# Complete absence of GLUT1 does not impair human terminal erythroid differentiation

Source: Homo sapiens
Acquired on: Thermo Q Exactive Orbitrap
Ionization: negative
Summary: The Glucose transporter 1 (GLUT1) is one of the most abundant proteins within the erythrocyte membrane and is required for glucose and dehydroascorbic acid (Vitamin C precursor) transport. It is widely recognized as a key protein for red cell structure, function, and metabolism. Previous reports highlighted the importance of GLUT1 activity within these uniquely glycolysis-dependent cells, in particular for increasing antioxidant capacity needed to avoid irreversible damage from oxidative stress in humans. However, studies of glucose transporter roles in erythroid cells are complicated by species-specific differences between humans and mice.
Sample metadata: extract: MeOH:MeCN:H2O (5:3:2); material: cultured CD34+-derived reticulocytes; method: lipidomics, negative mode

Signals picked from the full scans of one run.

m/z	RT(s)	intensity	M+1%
157.097	161	6.8e4	-
935.550	161	6.5e4	-
396.247	161	6.4e4	-
209.129	161	6.0e4	-
788.509	161	5.9e4	-
155.106	161	5.4e4	-
425.186	161	5.2e4	-
168.988	161	5.1e4	-
221.129	161	4.4e4	-
127.050	161	4.3e4	-
191.107	161	4.2e4	-
152.071	161	3.9e4	-
128.034	161	3.9e4	-
153.066	161	3.8e4	-
170.081	161	3.4e4	-
198.904	161	1.5e5	-
211.108	161	1.3e5	-
181.097	161	1.2e5	-
856.498	161	1.1e5	72
194.905	161	9.2e4	-
860.527	161	9.0e4	-
271.227	161	8.7e4	-
283.166	161	7.4e4	-
219.875	161	7.2e4	-
148.076	161	7.0e4	-
243.160	161	7.0e4	-
828.503	161	6.8e4	-
207.113	161	6.6e4	-
226.145	161	5.7e4	-
1025.163	161	5.6e4	-
862.543	161	5.5e4	-
169.122	161	4.8e4	-
219.175	161	4.5e4	-
212.129	161	4.3e4	-
193.097	161	4.2e4	-
197.129	161	4.0e4	-
165.066	161	3.5e4	-
126.055	161	3.2e4	-
562.352	163	1.4e5	-
888.561	163	1.0e5	-
866.514	163	9.0e4	-
775.561	163	7.1e4	-
884.529	163	4.0e4	-
173.881	163	3.5e4	-
929.580	163	1.1e5	70
415.307	163	6.6e4	-
804.541	163	3.5e4	-
554.347	163	3.1e4	-
786.494	164	1.3e5	-
505.336	164	1.3e5	-
890.577	164	1.2e5	57
605.406	164	1.1e5	33
299.026	164	9.9e4	-
495.369	164	9.3e4	-
978.628	164	4.0e4	-
417.338	164	3.3e4	-
197.093	164	2.9e4	-
294.135	164	2.3e4	-
156.066	164	1.9e4	-
477.358	164	1.5e5	-
950.597	164	8.8e4	44
932.588	164	8.3e4	-
205.635	164	7.9e4	-
515.374	164	7.4e4	-
886.545	164	6.5e4	53
431.316	164	5.8e4	-
624.425	164	5.2e4	-
366.226	164	4.9e4	-
834.552	164	4.7e4	63
435.348	164	4.5e4	-
960.618	164	3.5e4	-
468.289	164	2.5e4	-
198.113	164	2.2e4	-
968.193	164	2.2e4	-
247.170	164	2.0e4	-
888.512	165	8.4e4	63
825.516	165	8.1e4	-
282.245	165	7.4e4	-
646.409	165	3.1e4	-
192.114	165	2.1e4	-
590.383	165	1.7e5	-
599.360	165	1.2e5	39
880.593	165	1.0e5	-
479.320	165	1.0e5	-
774.444	165	9.4e4	53
938.528	165	6.6e4	-
764.509	165	5.7e4	-
648.425	165	5.0e4	-
433.332	165	4.9e4	-
893.543	165	4.0e4	-
770.397	165	3.1e4	-
947.505	165	2.9e4	-
490.252	165	2.7e4	-
255.135	165	2.3e4	-
220.146	165	2.1e4	-
306.077	165	1.9e4	-
523.343	166	1.2e5	44
812.508	166	8.7e4	-
849.516	166	7.5e4	-
634.410	166	5.6e4	-
897.582	166	4.9e4	-
976.612	166	4.9e4	50
912.512	166	4.6e4	58
637.411	166	4.4e4	-
933.589	166	3.6e4	-
180.102	166	3.2e4	-
403.307	166	2.7e4	-
923.507	166	2.6e4	-
876.146	166	2.3e4	-
367.322	166	2.2e4	-
934.603	166	1.1e5	59
830.556	166	5.9e4	44
784.478	166	4.9e4	40
453.395	166	3.8e4	-
304.236	166	1.9e4	-
399.097	167	1.2e5	-
818.556	167	8.7e4	55
243.124	167	7.5e4	-
413.306	167	3.5e4	-
549.417	167	2.4e4	-
465.358	167	2.2e4	-
215.128	167	2.2e4	-
270.216	167	2.0e4	-
317.977	167	1.9e4	-
355.322	167	3.4e4	-
183.004	167	2.5e4	-
239.202	167	2.3e4	-
829.507	167	2.1e4	-
240.969	167	1.9e4	-
1028.160	167	1.8e4	-
150.055	167	1.7e4	-
423.385	168	9.8e4	35
558.365	168	4.9e4	-
383.353	168	3.4e4	-
774.492	168	2.2e4	-
461.116	168	1.3e5	46
351.252	168	8.3e4	-
704.452	168	6.1e4	-
618.414	168	3.3e4	-
904.593	168	3.0e4	-
831.522	168	2.9e4	-
858.551	168	2.8e4	-
745.141	168	1.6e4	-
415.322	169	1.5e5	31
860.566	169	6.1e4	53
341.306	169	4.7e4	-
419.353	169	4.4e4	-
973.522	169	3.9e4	-
997.522	169	3.5e4	-
636.425	169	3.4e4	-
716.488	169	2.1e4	-
161.044	169	2.1e4	-
179.082	169	2.0e4	-
666.436	169	8.2e4	-
493.336	169	7.3e4	-
475.343	169	5.2e4	-
851.538	169	4.6e4	-
774.528	169	4.4e4	-
917.542	169	3.4e4	-
922.638	169	2.2e4	-
193.086	169	2.2e4	-
462.759	169	2.0e4	-
224.032	169	1.9e4	-
942.609	169	1.9e4	-
842.520	170	1.7e5	49
559.346	170	1.6e5	36
809.522	170	1.2e5	-
920.623	170	8.9e4	-
830.519	170	6.2e4	-
872.518	170	4.9e4	-
315.075	170	4.9e4	-
357.280	170	4.8e4	-
840.504	170	4.5e4	46
298.046	170	3.7e4	-
810.493	170	3.3e4	-
802.524	170	2.7e4	-
306.077	170	2.3e4	-
159.065	170	2.3e4	-
845.537	170	1.9e4	-
873.515	170	1.1e5	50
515.374	170	8.1e4	37
672.150	170	6.5e4	-
314.078	170	6.5e4	-
949.522	170	4.0e4	-
868.534	170	3.5e4	-
542.370	170	3.0e4	-
299.044	170	2.9e4	-
884.530	170	2.5e4	-
822.493	170	2.4e4	-
645.131	170	1.9e4	-
1026.581	171	9.9e4	53
963.585	171	7.5e4	66
832.534	171	6.8e4	38
507.351	171	6.1e4	-
925.521	171	5.7e4	42
775.562	171	5.3e4	-
746.498	171	4.6e4	54
962.634	171	3.1e4	-
662.441	171	3.0e4	-
474.257	171	2.9e4	-
653.406	171	2.8e4	-
856.535	171	2.0e4	-
650.441	171	6.9e4	34
508.356	171	5.2e4	50
462.258	171	4.1e4	-
687.412	171	4.0e4	-
999.536	171	3.4e4	-
534.356	171	3.1e4	-
499.266	171	2.9e4	-
838.524	171	2.0e4	-
221.081	171	1.9e4	-
445.333	171	8.6e4	-
627.464	171	3.4e4	-
1124.570	171	3.3e4	-
463.379	171	3.2e4	-
527.395	171	2.7e4	-
408.268	171	1.6e4	-
295.264	172	1.4e5	19
1031.622	172	5.6e4	66
857.522	172	5.1e4	-
730.468	172	3.3e4	-
1107.572	172	1.6e5	80
671.417	172	4.9e4	53
168.002	172	3.3e4	-
983.566	172	3.2e4	-
220.146	172	2.5e4	-
288.182	172	2.4e4	-
190.859	173	1.6e5	-
1015.618	173	1.5e5	-
470.261	173	9.9e4	29
218.876	173	8.2e4	-
225.186	173	3.2e4	-
219.977	173	2.5e4	-
200.858	173	9.0e4	-
381.338	173	6.9e4	-
945.575	173	6.2e4	-
165.836	173	5.4e4	-
170.832	173	5.0e4	-
842.556	173	3.8e4	-
138.055	173	3.5e4	-
197.906	173	3.3e4	-
189.861	173	3.2e4	-
375.181	173	3.1e4	-
453.169	173	3.0e4	-
459.226	174	1.6e5	-
460.224	174	1.5e5	-
216.880	174	1.4e5	-
156.980	174	1.4e5	-
144.865	174	1.3e5	-
816.539	174	1.2e5	46
192.856	174	1.2e5	-
173.081	174	1.1e5	-
441.253	174	1.0e5	-
771.502	174	8.1e4	-
247.892	174	7.9e4	-
465.175	174	7.6e4	-
669.401	174	7.4e4	-
788.545	174	7.4e4	-
161.913	174	7.1e4	-
870.551	174	7.0e4	57
772.513	174	6.8e4	-
168.102	174	6.8e4	-
844.532	174	6.6e4	-
435.359	174	6.1e4	-
163.839	174	5.8e4	-
245.103	174	5.5e4	-
225.926	174	4.8e4	-
199.097	174	4.8e4	-
813.513	174	4.8e4	-
901.600	174	4.7e4	-
795.502	174	4.4e4	-
239.129	174	4.3e4	-
241.144	174	4.2e4	-
168.835	174	4.1e4	-
257.139	174	4.1e4	-
258.900	174	4.1e4	-
921.626	174	4.1e4	-
373.045	174	3.7e4	-
231.175	174	3.5e4	-
227.129	174	3.3e4	-
391.286	174	3.2e4	-
231.135	174	3.0e4	-
211.145	174	2.7e4	-
212.104	174	2.6e4	-
757.657	175	1.7e5	-
447.270	175	1.6e5	-
389.279	175	1.5e5	-
872.567	175	1.5e5	57
529.390	175	1.4e5	-
463.346	175	1.1e5	-
425.276	175	8.6e4	-
467.287	175	8.4e4	-
1100.847	175	7.6e4	-
877.550	175	6.4e4	69
768.482	175	6.0e4	-
135.044	175	5.7e4	-
975.536	175	4.8e4	-
297.153	175	4.4e4	-
899.531	175	4.4e4	-
840.540	175	3.7e4	-
141.091	175	3.6e4	-
876.147	175	3.0e4	-
211.170	175	2.9e4	-
220.873	175	2.6e4	-
168.066	175	2.4e4	-
257.151	175	2.4e4	-
916.593	176	1.7e5	46
802.560	176	1.7e5	48
706.467	176	1.6e5	33
927.534	176	8.1e4	-
359.296	176	4.2e4	-
968.195	176	4.0e4	-
477.213	176	3.5e4	-
838.523	176	3.3e4	-
174.113	176	2.9e4	-
197.118	176	2.8e4	-
329.161	176	2.7e4	-
128.034	176	2.1e4	-
850.525	176	8.9e4	-
900.598	176	8.8e4	-
901.665	176	5.5e4	-
714.473	176	4.6e4	-
462.258	176	4.6e4	-
946.638	176	2.4e4	-
925.521	176	1.0e5	-
860.565	176	7.6e4	-
677.434	177	1.2e5	-
828.538	177	1.1e5	49
1033.663	177	1.1e5	55
958.601	177	6.3e4	50
383.353	177	5.6e4	-
944.624	177	4.5e4	-
786.530	177	4.4e4	-
142.019	177	3.0e4	-
376.226	177	2.3e4	-
879.571	177	1.0e5	-
914.581	177	1.0e5	40
310.275	177	6.0e4	-
375.294	177	4.6e4	-
495.442	177	4.2e4	-
130.040	177	3.1e4	-
221.129	177	2.3e4	-
664.456	178	9.1e4	-
251.059	178	5.1e4	-
898.583	178	4.6e4	53
255.222	178	2.6e4	-
746.169	179	1.4e5	-
166.039	179	7.1e4	-
557.422	179	6.5e4	-
298.046	179	3.7e4	-
820.568	179	3.1e4	-
770.535	179	3.0e4	-
555.406	179	2.9e4	-
195.138	179	2.0e4	-
271.192	179	1.8e4	-
854.555	179	1.3e5	44
465.431	179	1.1e5	32
800.545	179	1.0e5	51
335.296	179	8.7e4	-
775.562	179	6.3e4	-
459.348	179	5.4e4	-
812.544	179	5.1e4	-
861.568	179	4.5e4	-
826.561	179	4.0e4	54
774.529	179	4.0e4	-
776.490	179	2.8e4	-
481.302	179	2.3e4	-
168.002	179	1.8e4	-
852.541	180	8.5e4	56
795.934	180	5.8e4	90
758.533	180	5.1e4	-
865.504	180	2.9e4	-
808.519	180	2.0e4	-
902.613	180	1.2e5	-
841.504	180	9.4e4	-
835.545	180	7.6e4	60
992.681	180	6.7e4	56
933.570	180	5.5e4	60
728.488	180	5.0e4	-
935.588	180	4.9e4	-
904.626	180	4.2e4	-
569.423	180	4.1e4	-
802.502	180	3.6e4	55
998.587	180	3.1e4	-
210.949	180	2.1e4	-
317.976	180	1.7e4	-
1141.684	181	3.3e4	-
631.480	181	2.8e4	-
271.119	181	2.3e4	-
479.447	181	2.1e4	-
906.586	181	2.0e4	-
816.577	181	1.5e5	49
1089.562	181	1.2e5	77
1013.611	181	4.9e4	52
833.531	181	4.6e4	-
965.556	181	3.3e4	-
678.472	181	2.4e4	-
141.091	181	1.8e4	-
1028.159	181	1.6e4	-
752.488	182	1.2e5	48
